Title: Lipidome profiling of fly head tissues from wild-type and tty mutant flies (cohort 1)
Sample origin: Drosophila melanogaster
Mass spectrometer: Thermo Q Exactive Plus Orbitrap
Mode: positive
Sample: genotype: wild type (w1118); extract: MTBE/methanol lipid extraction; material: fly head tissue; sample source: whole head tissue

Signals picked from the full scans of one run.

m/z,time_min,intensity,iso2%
633.888,12.48,1.4e5,-
962.669,12.48,1.4e5,-
901.344,12.48,1.1e5,-
875.612,12.48,9.5e4,-
379.357,12.48,7.6e4,-
803.591,12.48,6.7e4,-
392.264,12.48,6.2e4,-
758.533,12.48,3.6e5,-
551.425,12.48,1.5e5,-
363.228,12.48,1.1e5,-
488.446,12.48,8.1e4,-
716.423,12.48,7.3e4,-
906.607,12.49,2.9e5,-
652.514,12.49,2.7e5,-
506.457,12.49,1.7e5,-
848.638,12.49,1.7e5,-
775.559,12.49,1.7e5,-
616.478,12.49,1.1e5,-
823.604,12.49,8.6e4,-
890.575,12.49,7.5e4,-
886.539,12.49,7.1e4,-
696.400,12.50,6.3e5,-
736.435,12.50,5.0e5,-
770.502,12.50,2.5e5,-
741.526,12.50,1.1e5,-
749.550,12.50,1.1e5,-
318.191,12.50,1.0e5,-
900.507,12.50,1.0e5,-
892.590,12.50,1.0e5,-
902.348,12.50,8.7e4,-
365.378,12.50,8.4e4,-
402.358,12.50,7.7e4,-
705.906,12.50,7.2e4,-
908.614,12.50,6.3e4,-
670.525,12.51,6.0e5,-
570.547,12.51,5.8e5,12
810.526,12.51,1.0e5,-
792.538,12.51,8.8e4,-
444.274,12.51,7.4e4,-
735.516,12.51,6.1e4,-
